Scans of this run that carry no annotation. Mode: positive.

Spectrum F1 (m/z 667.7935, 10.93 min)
667.7933 [999]
447.2971 [14]
438.2900 [13]
389.2526 [13]
409.2705 [12]
621.4234 [11]
505.3382 [10]
467.3115 [10]
496.3340 [9]
380.2476 [9]
563.3818 [8]
525.3557 [7]
438.7914 [6]
467.8139 [6]
117.0914 [6]
409.7710 [5]
351.2278 [5]

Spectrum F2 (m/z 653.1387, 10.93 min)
337.1060 [999]
108.0866 [289]
175.1339 [268]
505.3394 [259]
117.0911 [197]
115.0760 [193]
563.3813 [192]
447.2966 [185]
389.2571 [171]
157.1233 [160]
99.0828 [146]
338.1078 [143]
649.7822 [140]
137.1076 [127]
233.1751 [118]
448.3006 [110]
390.2570 [95]
87.0453 [94]
81.0330 [93]
621.4194 [91]
429.2933 [85]
166.1286 [82]

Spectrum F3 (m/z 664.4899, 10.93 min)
447.2962 [999]
438.2906 [937]
409.2702 [895]
467.3123 [799]
505.3401 [750]
389.2532 [746]
621.4234 [730]
380.2482 [642]
563.3822 [635]
496.3336 [578]
525.3556 [529]
117.0915 [484]
467.8122 [443]
409.7714 [438]
438.7928 [434]
313.2001 [416]
175.1337 [376]
554.3749 [358]
496.8359 [344]
351.2278 [333]
371.2454 [314]
525.8557 [301]

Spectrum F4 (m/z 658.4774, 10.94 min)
438.2912 [999]
409.2689 [838]
467.3123 [772]
389.2538 [735]
447.2956 [695]
496.3346 [647]
380.2501 [642]
525.3547 [498]
409.7721 [442]
117.0916 [432]
438.7919 [427]
505.3382 [406]
351.2258 [363]
313.2004 [334]
621.4224 [333]
175.1338 [332]
467.8132 [330]
554.3756 [289]
233.1747 [284]
186.1257 [280]
563.3792 [279]
496.8309 [273]

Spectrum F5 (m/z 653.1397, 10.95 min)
337.1067 [999]
175.1329 [357]
108.0867 [325]
117.0924 [280]
389.2544 [237]
505.3399 [232]
447.2968 [219]
563.3824 [171]
115.0755 [163]
233.1754 [163]
621.4221 [159]
338.1082 [156]
87.0441 [148]
137.1060 [128]
99.0813 [120]
157.1208 [113]
166.1286 [112]
506.3426 [102]
157.1026 [98]
291.2140 [95]
371.2407 [93]
649.7874 [93]

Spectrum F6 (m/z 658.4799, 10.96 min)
409.2690 [999]
438.2915 [960]
467.3117 [837]
447.2968 [804]
380.2480 [682]
389.2537 [648]
496.3322 [569]
525.3538 [491]
409.7718 [460]
117.0921 [442]
467.8141 [398]
505.3379 [394]
351.2256 [386]
438.7936 [385]
496.8364 [350]
380.7498 [328]
186.1243 [327]
313.1999 [326]
175.1337 [318]
563.3760 [271]
371.2426 [262]
342.2229 [243]

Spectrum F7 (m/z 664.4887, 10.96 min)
447.2962 [999]
409.2700 [964]
438.2901 [881]
467.3112 [806]
621.4241 [802]
389.2531 [719]
496.3320 [695]
505.3400 [677]
563.3802 [663]
380.2478 [630]
117.0917 [547]
467.8135 [527]
175.1342 [506]
525.3566 [503]
438.7917 [461]
496.8364 [368]
157.1037 [354]
554.3751 [346]
313.1997 [332]
409.7728 [328]
186.1248 [312]
331.2123 [307]

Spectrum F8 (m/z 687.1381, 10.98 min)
667.7934 [999]
667.4589 [895]
687.1415 [894]
668.1290 [669]
668.4640 [239]
685.4551 [51]
668.8036 [48]
679.4587 [30]
467.8113 [29]
496.3349 [24]
447.2983 [23]
291.1562 [22]
680.4662 [22]
409.2653 [22]
409.7665 [22]
467.3126 [21]
561.3643 [21]
505.3289 [20]
667.9656 [20]
661.4500 [19]
387.2380 [18]
667.1349 [18]

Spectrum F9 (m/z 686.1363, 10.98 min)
667.7950 [999]
686.1351 [873]
667.4598 [824]
668.1280 [476]
668.4666 [192]
668.7981 [42]
409.2691 [37]
679.4685 [35]
447.2972 [30]
115.0765 [27]
117.0921 [27]
563.3766 [27]
505.3364 [26]
682.8015 [26]
389.2520 [25]
677.4564 [24]
466.2994 [23]
619.4049 [22]
380.2413 [22]
503.3243 [22]
445.2796 [21]
683.1367 [21]

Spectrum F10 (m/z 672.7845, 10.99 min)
669.1302 [999]
672.7858 [659]
669.4645 [641]
668.8022 [313]
668.4632 [232]
669.7966 [217]
668.1287 [149]
621.4305 [137]
389.2538 [130]
667.7953 [105]
563.3745 [104]
174.0731 [97]
539.2729 [94]
505.3385 [94]
249.0630 [87]
447.2967 [77]
597.3201 [76]
423.1941 [75]
648.1257 [74]
247.0481 [74]
655.3556 [65]
307.0934 [63]

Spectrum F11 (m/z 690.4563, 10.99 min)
667.7929 [999]
687.1389 [858]
667.4592 [817]
668.1277 [688]
687.4767 [651]
686.8075 [417]
668.4650 [309]
687.8087 [268]
668.7939 [114]
688.1458 [110]
688.4757 [34]
669.1360 [28]
686.4666 [25]
447.2979 [20]
688.3726 [17]
247.0485 [16]
661.8065 [15]
667.2855 [15]
662.1152 [15]
554.3697 [14]
563.3619 [14]
687.3228 [14]

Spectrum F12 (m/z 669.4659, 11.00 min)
667.7942 [999]
667.4597 [915]
667.1202 [13]

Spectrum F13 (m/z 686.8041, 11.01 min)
686.8057 [999]
667.7943 [386]
667.4613 [380]
668.1284 [218]
668.4639 [87]
668.7974 [35]
351.2256 [18]
447.2952 [17]
563.3876 [17]
380.2458 [16]
496.3392 [16]
389.2537 [16]
467.3100 [16]
679.4667 [14]
409.2686 [14]
232.1133 [13]
438.2887 [12]
175.1309 [11]
505.3434 [10]
603.4117 [10]
667.1103 [9]
467.8128 [9]

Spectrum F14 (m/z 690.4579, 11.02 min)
687.1399 [999]
687.4750 [998]
667.7938 [579]
667.4590 [451]
687.8109 [415]
668.1279 [411]
686.8057 [336]
688.1426 [231]
668.4630 [175]
668.7951 [71]
688.4764 [37]
688.8156 [18]
686.4708 [15]
686.9558 [13]
337.1106 [12]
687.3857 [12]
181.0824 [10]
687.9433 [10]
174.0748 [10]

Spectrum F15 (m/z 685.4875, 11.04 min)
667.4590 [999]
667.7917 [826]
668.1262 [429]
668.4647 [205]
438.2923 [146]
409.2688 [145]
467.3134 [140]
380.2502 [125]
679.4714 [119]
505.3399 [101]
563.3804 [96]
496.8384 [95]
447.2945 [91]
389.2555 [88]
621.4225 [87]
496.3357 [86]
525.3578 [78]
445.2784 [62]
387.2397 [60]
409.7702 [56]
668.7991 [56]
680.4678 [54]

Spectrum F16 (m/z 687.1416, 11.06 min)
687.1412 [999]
667.4599 [102]
667.7936 [76]
668.1261 [51]
668.4640 [22]
438.2881 [18]
409.2660 [16]
679.4651 [15]
380.2483 [14]
467.3134 [14]
505.3387 [13]
496.3350 [13]
563.3812 [13]
467.8140 [12]
389.2538 [11]
117.0925 [10]
447.2946 [10]
525.3550 [9]
621.4232 [9]
496.8408 [8]
409.7727 [8]
668.7914 [8]

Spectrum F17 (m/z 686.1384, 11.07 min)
686.1353 [999]
667.4608 [252]
667.7927 [229]
668.1303 [130]
447.2968 [54]
679.4727 [50]
438.2958 [45]
668.4615 [45]
409.2687 [43]
505.3406 [41]
496.3351 [36]
621.4224 [36]
467.8151 [35]
380.2481 [32]
563.3842 [32]
525.3534 [32]
467.3097 [31]
554.3793 [28]
115.0775 [27]
496.8297 [27]
389.2527 [25]
448.2968 [23]

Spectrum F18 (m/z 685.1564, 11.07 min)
667.4598 [999]
667.7928 [854]
668.1320 [553]
438.2900 [475]
467.3146 [430]
447.2956 [396]
409.2692 [381]
679.4693 [355]
389.2551 [349]
496.3326 [323]
668.4641 [317]
621.4219 [294]
438.7879 [278]
505.3404 [241]
525.3569 [226]
563.3804 [219]
313.2006 [211]
380.2465 [200]
496.8377 [183]
467.8175 [179]
186.1242 [171]
554.3754 [164]

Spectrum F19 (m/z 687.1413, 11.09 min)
687.1413 [999]
667.4597 [38]
667.7942 [38]
668.1295 [24]
447.2962 [14]
679.4664 [13]
438.2897 [12]
409.2715 [11]
668.4657 [11]
467.3102 [11]
380.2454 [10]
621.4221 [10]
389.2527 [10]
505.3417 [10]
496.3293 [9]
563.3834 [9]
525.3543 [7]
525.8560 [7]
117.0924 [6]
409.7736 [6]
554.8765 [5]
467.8126 [5]

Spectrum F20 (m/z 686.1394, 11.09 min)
686.1368 [999]
667.4626 [153]
667.7932 [145]
409.2703 [87]
438.2917 [82]
505.3423 [76]
389.2524 [75]
668.1299 [72]
447.2968 [66]
679.4686 [64]
496.3323 [57]
621.4277 [54]
563.3778 [53]
117.0917 [53]
467.3126 [52]
380.2490 [49]
186.1240 [44]
554.3775 [38]
313.2000 [35]
668.4615 [35]
438.7921 [35]
175.1328 [35]

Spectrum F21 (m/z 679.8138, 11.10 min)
677.1232 [999]
676.7917 [878]
677.4605 [712]
365.1377 [676]
337.1099 [359]
677.7965 [351]
409.2686 [348]
380.2487 [319]
447.2979 [283]
438.2886 [268]
467.3117 [268]
496.3319 [238]
389.2527 [211]
467.8122 [201]
438.7917 [194]
366.1417 [175]
437.2827 [160]
117.0902 [155]
525.8568 [141]
563.3829 [133]
525.3572 [130]
115.0765 [130]

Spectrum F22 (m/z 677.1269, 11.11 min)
677.1263 [999]
365.1382 [411]
409.2694 [259]
337.1072 [241]
438.2917 [222]
467.3121 [201]
447.2950 [200]
380.2484 [189]
496.3337 [166]
117.0922 [146]
661.4524 [144]
389.2529 [142]
525.3544 [131]
496.8326 [117]
467.8187 [110]
505.3336 [106]
380.7495 [105]
583.3948 [98]
438.7913 [95]
175.1329 [95]
409.7697 [94]
408.2624 [84]

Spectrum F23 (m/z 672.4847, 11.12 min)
669.1291 [999]
668.7942 [835]
669.4661 [600]
668.4626 [358]
175.1341 [231]
447.2995 [216]
108.0862 [213]
389.2524 [196]
621.4241 [191]
505.3390 [186]
157.1204 [177]
668.1371 [174]
669.7969 [167]
563.3737 [144]
115.0765 [126]
371.2411 [126]
533.3365 [116]
661.4694 [116]
117.0933 [112]
233.1749 [104]
186.1249 [91]
166.1294 [89]

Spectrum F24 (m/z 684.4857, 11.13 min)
438.2922 [999]
447.2946 [966]
467.3105 [836]
409.2704 [806]
679.4669 [798]
496.3328 [723]
380.2489 [676]
621.4232 [676]
389.2537 [589]
505.3394 [573]
438.7926 [509]
467.8140 [474]
563.3846 [471]
525.3577 [444]
409.7708 [423]
667.7949 [406]
175.1328 [368]
313.2019 [366]
583.3978 [360]
117.0918 [358]
496.8334 [356]
667.4556 [322]

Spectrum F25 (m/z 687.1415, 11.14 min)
687.1416 [999]
438.2921 [14]
685.4416 [13]
679.4662 [12]
467.3129 [11]
389.2535 [10]
447.2974 [10]
496.3325 [10]
409.2693 [10]
505.3412 [9]
621.4223 [9]
380.2475 [9]
667.4579 [8]
563.3807 [7]
667.7953 [6]
438.7899 [6]
117.0922 [6]
467.8137 [6]
554.3765 [6]
525.3574 [6]
409.7730 [5]

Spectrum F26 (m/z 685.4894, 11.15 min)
438.2900 [999]
447.2957 [961]
409.2707 [801]
467.3122 [772]
679.4686 [703]
389.2540 [701]
380.2485 [695]
496.3348 [589]
621.4249 [568]
409.7711 [539]
505.3381 [511]
496.8351 [466]
563.3801 [457]
525.3557 [425]
438.7907 [402]
680.4712 [388]
175.1334 [383]
117.0921 [364]
554.3781 [361]
667.4637 [344]
467.8125 [336]
448.3010 [290]

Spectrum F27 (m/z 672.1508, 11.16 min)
668.7974 [999]
668.4634 [802]
669.1316 [404]
108.0861 [168]
117.0920 [149]
669.4719 [126]
668.1299 [120]
505.3347 [118]
447.2940 [110]
621.4254 [102]
389.2544 [100]
667.7993 [93]
137.1091 [92]
175.1351 [85]
157.1222 [84]
669.3340 [79]
115.0745 [66]
87.0447 [66]
563.3780 [61]
233.1767 [52]
467.3142 [43]
506.3411 [41]

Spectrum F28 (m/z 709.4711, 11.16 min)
687.1406 [999]
686.8057 [963]
687.4766 [623]
687.8114 [357]
365.1389 [230]
688.1398 [118]
706.4811 [82]
706.1467 [67]
366.1444 [62]
706.8229 [46]
607.3981 [41]
705.8130 [37]
707.5062 [33]
686.4701 [32]
688.4747 [28]
707.1639 [27]
707.4634 [24]
495.2690 [23]
551.3304 [23]
664.4629 [21]
663.4591 [21]
667.4585 [19]

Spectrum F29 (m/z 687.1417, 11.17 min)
687.1417 [999]
685.4426 [24]
447.2971 [10]
438.2903 [10]
409.2691 [10]
467.3129 [10]
679.4676 [10]
621.4221 [10]
389.2542 [9]
505.3395 [9]
496.3326 [8]
380.2501 [8]
525.3542 [8]
563.3785 [7]
467.8139 [6]
117.0920 [6]
496.8387 [5]
409.7729 [5]

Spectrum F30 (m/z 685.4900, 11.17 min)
438.2914 [999]
447.2966 [927]
409.2700 [844]
467.3122 [777]
679.4659 [762]
621.4233 [666]
389.2543 [639]
505.3386 [638]
563.3793 [604]
380.2477 [592]
525.3558 [573]
496.3350 [501]
409.7714 [438]
680.4678 [428]
117.0914 [428]
438.7923 [404]
467.8156 [377]
496.8367 [360]
525.8585 [339]
554.3776 [330]
175.1328 [323]
313.2006 [272]

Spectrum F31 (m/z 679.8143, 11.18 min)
409.2691 [999]
438.2913 [982]
467.3132 [778]
380.2486 [721]
496.3354 [718]
447.2958 [671]
365.1385 [536]
389.2545 [530]
438.7936 [524]
677.1259 [505]
525.3566 [473]
117.0922 [458]
676.7907 [432]
677.4637 [423]
505.3372 [399]
409.7716 [399]
175.1331 [369]
351.2267 [368]
467.8137 [352]
496.8365 [319]
371.2431 [284]
554.3789 [280]

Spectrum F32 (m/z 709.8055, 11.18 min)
687.1428 [999]
686.8074 [744]
687.4738 [524]
687.8082 [283]
365.1389 [124]
688.1456 [104]
706.4911 [81]
706.8222 [72]
706.1529 [55]
551.3328 [43]
707.4963 [41]
707.1586 [40]
607.3937 [32]
686.4763 [28]
366.1396 [27]
688.4783 [27]
495.2722 [25]
552.3368 [21]
663.4670 [20]
496.2741 [18]
667.8032 [16]
608.4037 [15]

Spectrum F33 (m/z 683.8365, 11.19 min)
438.2917 [999]
409.2690 [956]
496.3332 [824]
467.3109 [817]
679.4670 [787]
447.2970 [750]
563.3815 [739]
389.2527 [627]
380.2471 [626]
621.4224 [614]
505.3368 [598]
496.8346 [559]
117.0914 [442]
409.7721 [433]
175.1338 [429]
438.7909 [419]
525.3539 [419]
467.8130 [388]
351.2264 [344]
371.2429 [321]
525.8558 [321]
554.3745 [307]

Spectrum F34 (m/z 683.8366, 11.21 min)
467.3123 [999]
409.2686 [944]
447.2964 [915]
438.2897 [889]
389.2536 [772]
679.4680 [735]
505.3404 [697]
621.4238 [684]
496.3345 [664]
380.2478 [623]
563.3795 [562]
117.0913 [541]
525.3548 [493]
438.7926 [477]
467.8129 [446]
496.8347 [377]
409.7731 [370]
313.1985 [350]
351.2259 [340]
380.7498 [326]
554.3746 [320]
371.2435 [313]

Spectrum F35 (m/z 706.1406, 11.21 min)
687.1418 [999]
686.8074 [892]
687.4749 [522]
687.8094 [219]
365.1385 [123]
688.1465 [80]
551.3347 [45]
607.3961 [42]
495.2732 [34]
688.4783 [29]
366.1440 [21]
663.4618 [21]
686.9711 [16]
496.2760 [16]
503.3214 [14]
389.2554 [14]
552.3398 [14]
496.3292 [13]
686.1283 [12]
664.4631 [12]
175.1353 [11]
608.3913 [11]

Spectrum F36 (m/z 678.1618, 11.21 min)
438.2898 [999]
467.3114 [918]
409.2696 [894]
447.2973 [728]
380.2478 [604]
496.3331 [589]
389.2534 [541]
438.7917 [537]
365.1379 [490]
117.0917 [484]
525.3574 [481]
467.8144 [418]
554.3751 [400]
505.3394 [383]
496.8336 [349]
351.2271 [339]
409.7736 [332]
186.1244 [309]
175.1332 [307]
380.7500 [264]
563.3814 [251]
331.2115 [246]

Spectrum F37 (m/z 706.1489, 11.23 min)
686.8073 [999]
687.1398 [921]
706.1521 [615]
687.4760 [596]
687.8093 [224]
365.1395 [128]
688.1422 [69]
495.2689 [33]
366.1431 [31]
551.3341 [24]
117.0926 [20]
438.7878 [18]
607.3977 [17]
688.4870 [16]
495.3258 [14]
621.4308 [14]
437.2802 [14]
99.0819 [13]
687.0036 [13]
663.4591 [13]
409.2695 [13]
552.3317 [12]

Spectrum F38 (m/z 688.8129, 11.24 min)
687.1410 [999]
686.8065 [867]
686.4608 [15]

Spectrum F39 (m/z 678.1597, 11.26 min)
438.2913 [999]
467.3126 [936]
409.2698 [874]
380.2474 [712]
496.3320 [686]
447.2957 [684]
389.2542 [613]
438.7930 [580]
525.3545 [523]
365.1385 [495]
467.8153 [482]
496.8335 [408]
351.2270 [394]
117.0919 [389]
505.3362 [384]
175.1336 [383]
409.7707 [360]
313.2008 [335]
554.3738 [287]
525.8557 [287]
380.7498 [284]
337.1079 [280]

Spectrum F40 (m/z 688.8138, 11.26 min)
687.1409 [999]
686.8062 [876]
686.4630 [11]

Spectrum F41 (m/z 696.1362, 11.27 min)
696.1398 [999]
693.1360 [145]
563.3699 [124]
496.3354 [120]
525.3572 [102]
437.2877 [98]
447.2944 [96]
409.2679 [89]
380.2450 [87]
621.4277 [85]
445.2752 [82]
466.3106 [82]
438.2897 [80]
505.3363 [79]
679.4660 [78]
156.0960 [77]
692.8095 [74]
681.1302 [70]
467.8105 [70]
175.1353 [68]
680.8094 [68]
692.4627 [64]

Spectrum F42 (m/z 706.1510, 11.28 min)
706.1520 [999]
687.1399 [699]
686.8067 [573]
687.4742 [384]
687.8101 [141]
365.1382 [82]
688.1473 [49]
366.1452 [21]
467.3112 [19]
467.8094 [19]
380.2453 [16]
389.2542 [14]
409.2714 [13]
447.2913 [13]
496.3298 [13]
445.2823 [12]
679.4612 [10]
371.2467 [10]
505.3271 [10]
621.4215 [10]
688.8201 [9]
563.3792 [8]

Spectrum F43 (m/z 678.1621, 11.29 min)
438.2904 [999]
467.3105 [983]
409.2692 [763]
365.1376 [713]
447.2948 [650]
496.3339 [618]
117.0918 [573]
380.2488 [513]
389.2546 [508]
525.3544 [475]
175.1339 [418]
438.7923 [384]
409.7716 [380]
467.8142 [377]
337.1054 [362]
380.7501 [360]
554.3724 [344]
351.2256 [339]
505.3397 [299]
496.8365 [285]
157.1044 [262]
563.3782 [260]

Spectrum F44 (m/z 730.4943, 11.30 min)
730.4983 [999]
686.8058 [379]
687.1407 [357]
706.4892 [352]
687.4727 [283]
686.4468 [209]
706.1564 [173]
706.8215 [172]
687.8085 [144]
705.8169 [143]
337.1079 [110]
705.4779 [94]
707.1549 [92]
216.9213 [42]
338.1078 [39]
705.1277 [37]
692.9861 [33]
727.4408 [32]
117.0905 [32]
380.2460 [31]

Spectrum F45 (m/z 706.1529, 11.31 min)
706.1526 [999]
687.1406 [286]
686.8050 [253]
687.4776 [151]
687.8120 [57]
365.1389 [50]
688.1414 [18]
438.2910 [15]
467.3108 [13]
496.3332 [13]
409.2658 [13]
679.4711 [11]
380.2509 [10]
438.7907 [9]
563.3794 [9]
621.4214 [9]
447.2987 [9]
496.8395 [9]
467.8158 [8]
505.3345 [8]
389.2543 [8]
99.0810 [7]

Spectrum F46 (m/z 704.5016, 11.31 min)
686.8049 [999]
687.1400 [854]
687.4763 [479]
365.1367 [238]
687.8012 [167]
467.3106 [109]
679.4712 [108]
525.3528 [101]
688.1436 [97]
409.2697 [94]
438.2938 [94]
447.2970 [92]
380.2477 [88]
496.3329 [81]
621.4203 [77]
186.1250 [69]
467.8120 [64]
389.2440 [60]
495.3308 [59]
117.0914 [58]
496.8398 [49]
466.8080 [48]

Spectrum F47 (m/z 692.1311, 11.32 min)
688.4780 [999]
688.8091 [576]
692.1278 [513]
688.1443 [333]
687.8099 [242]
689.1460 [227]
505.3416 [108]
681.1305 [102]
687.4759 [97]
689.4865 [92]
681.4735 [85]
409.2676 [83]
447.2937 [74]
621.4311 [74]
667.7853 [70]
203.0936 [70]
680.7995 [69]
563.3785 [68]
448.2990 [65]
496.3302 [65]
679.4606 [64]
389.2476 [63]

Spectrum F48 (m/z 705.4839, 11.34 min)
705.4815 [999]
687.1412 [465]
686.8059 [439]
687.4766 [275]
365.1371 [118]
687.8064 [97]
438.2904 [54]
389.2538 [48]
467.3134 [40]
496.3322 [38]
679.4679 [38]
525.3551 [37]
409.2700 [36]
554.3756 [34]
688.1459 [34]
621.4175 [32]
380.2482 [30]
117.0915 [29]
447.2980 [29]
366.1478 [28]
505.3312 [28]
563.3845 [28]

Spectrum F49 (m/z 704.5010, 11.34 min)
687.1386 [999]
686.8067 [932]
687.4739 [448]
365.1392 [321]
525.3514 [214]
447.2954 [214]
505.3381 [207]
679.4692 [206]
496.3310 [199]
438.2921 [196]
389.2566 [195]
687.8071 [191]
467.3130 [190]
380.2479 [177]
409.2668 [164]
621.4213 [155]
117.0910 [138]
554.3717 [116]
688.1523 [114]
438.7956 [109]
157.1238 [98]
409.7749 [97]

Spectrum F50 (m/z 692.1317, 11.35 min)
688.4756 [999]
688.8125 [690]
692.1326 [577]
688.1373 [470]
689.1496 [259]
687.4775 [233]
337.1125 [167]
687.8116 [165]
117.0914 [163]
389.2539 [139]
681.1385 [135]
680.8068 [128]
687.1418 [120]
175.1321 [112]
505.3303 [99]
438.2840 [98]
679.4733 [95]
80.9500 [90]
216.9226 [84]
365.7267 [83]
197.0784 [82]
574.3982 [75]

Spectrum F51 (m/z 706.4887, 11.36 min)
706.4885 [999]
686.8067 [81]
687.1403 [74]
687.4742 [45]
687.8108 [21]
365.1389 [21]
438.2928 [15]
496.3355 [14]
447.2969 [12]
467.3120 [11]
117.0920 [11]
380.2484 [10]
679.4625 [10]
389.2532 [9]
409.2695 [8]
505.3354 [8]
563.3746 [7]
438.7946 [7]
554.3782 [7]
621.4218 [6]
313.2006 [6]
175.1341 [6]

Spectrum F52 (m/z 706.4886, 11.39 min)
706.4886 [999]
687.1412 [36]
686.8061 [31]
687.4766 [24]
365.1383 [15]
438.2921 [12]
467.3109 [12]
496.3329 [10]
687.8117 [9]
409.2723 [9]
447.2956 [9]
679.4641 [8]
389.2532 [8]
505.3362 [7]
525.3535 [7]
621.4222 [7]
380.2476 [7]
554.3733 [7]
117.0917 [7]
351.2245 [6]
563.3824 [6]
409.7721 [6]

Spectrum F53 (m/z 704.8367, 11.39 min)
686.8068 [999]
687.1422 [936]
438.2895 [635]
365.1364 [572]
447.2974 [563]
496.3336 [562]
467.3098 [534]
380.2474 [481]
409.2704 [460]
679.4676 [426]
621.4264 [388]
687.4777 [387]
505.3378 [367]
351.2258 [332]
563.3845 [331]
554.3763 [326]
525.3567 [319]
389.2535 [312]
117.0916 [272]
496.8354 [255]
409.7760 [251]
380.7509 [248]

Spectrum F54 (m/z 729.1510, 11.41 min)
706.4860 [999]
706.1533 [842]
706.8222 [673]
707.1582 [245]
707.4910 [102]
686.8026 [69]
725.8248 [56]
705.8174 [52]
687.4780 [49]
705.4747 [35]
707.8348 [33]
725.5970 [33]
726.1752 [31]
685.4428 [29]
337.1072 [24]
687.1451 [23]
409.2655 [23]
687.8113 [23]
725.5018 [23]
706.2615 [20]
389.2560 [18]
700.1562 [18]

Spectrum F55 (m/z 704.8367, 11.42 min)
438.2912 [999]
467.3106 [971]
687.1382 [827]
496.3331 [737]
365.1411 [734]
447.2968 [715]
409.2681 [707]
686.8073 [698]
389.2537 [679]
679.4667 [623]
525.3525 [557]
621.4241 [538]
505.3387 [504]
175.1331 [502]
563.3820 [498]
380.2499 [480]
467.8133 [462]
525.8549 [456]
687.4761 [440]
438.7916 [412]
351.2260 [398]
496.8346 [387]

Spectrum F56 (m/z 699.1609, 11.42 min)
696.4704 [999]
409.2667 [822]
696.1360 [820]
438.2924 [790]
696.8051 [776]
467.3126 [735]
496.3329 [670]
447.2945 [648]
380.2481 [594]
389.2514 [479]
525.3522 [438]
117.0912 [433]
554.3751 [404]
175.1332 [401]
467.8131 [390]
438.7937 [384]
697.1421 [366]
186.1242 [334]
679.4628 [333]
351.2291 [327]
496.8338 [315]
525.8557 [306]

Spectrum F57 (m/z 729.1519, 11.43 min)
706.4882 [999]
706.1525 [830]
706.8214 [551]
707.1580 [260]
707.4915 [98]
725.8310 [51]
687.1346 [49]
725.4950 [48]
705.4868 [37]
707.8209 [33]
687.4646 [31]
725.5945 [28]
726.1703 [28]
686.4431 [24]
705.8159 [22]
726.5995 [19]
700.4857 [19]
686.8028 [18]
685.4378 [18]
706.9750 [16]
707.5626 [16]
700.1462 [16]

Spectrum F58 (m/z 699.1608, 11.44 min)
496.3326 [999]
438.2898 [945]
409.2689 [925]
467.3110 [859]
447.2974 [651]
389.2536 [635]
525.3534 [617]
696.4717 [555]
380.2475 [551]
696.1427 [528]
496.8326 [427]
554.3741 [422]
505.3381 [399]
117.0917 [394]
438.7927 [390]
563.3789 [380]
696.8109 [371]
467.8138 [342]
351.2267 [313]
313.2023 [307]
409.7712 [296]
679.4664 [279]

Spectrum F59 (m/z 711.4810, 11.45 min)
707.8229 [999]
711.4813 [648]
686.8088 [563]
687.4751 [551]
687.1420 [542]
708.1577 [429]
707.4880 [261]
708.4901 [185]
709.7444 [155]
365.1393 [150]
687.8089 [131]
366.1382 [116]
709.4924 [101]
707.1591 [92]
688.1332 [86]
706.8207 [75]
505.3358 [56]
367.1467 [50]
621.4244 [49]
706.4887 [46]
687.2154 [45]
389.2533 [45]

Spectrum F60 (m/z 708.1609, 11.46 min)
706.4878 [999]
706.1533 [836]
705.8164 [25]
705.4807 [18]

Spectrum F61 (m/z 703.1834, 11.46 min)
438.2894 [999]
409.2690 [993]
679.4649 [860]
447.2958 [829]
467.3114 [804]
525.3531 [757]
496.3326 [676]
380.2480 [666]
389.2528 [608]
621.4227 [566]
438.7934 [562]
505.3386 [551]
467.8129 [544]
554.3756 [531]
563.3795 [514]
496.8346 [467]
409.7723 [433]
525.8572 [349]
117.0913 [345]
313.1991 [343]
351.2286 [341]
175.1334 [323]

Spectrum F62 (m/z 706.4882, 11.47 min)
706.4881 [999]
467.3105 [12]
438.2900 [11]
679.4630 [10]
409.2683 [9]
447.2950 [9]
496.3324 [8]
389.2543 [8]
621.4223 [8]
505.3390 [7]
380.2483 [6]
467.8128 [6]
525.3535 [6]
438.7939 [5]
554.3787 [5]

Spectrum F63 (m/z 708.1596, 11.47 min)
706.4879 [999]
706.1533 [863]
705.8169 [19]
705.4820 [11]

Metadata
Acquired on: maXis
This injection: material: swab; dose: medium
Title: International Space Station Swab Testing - Maxis
Accession: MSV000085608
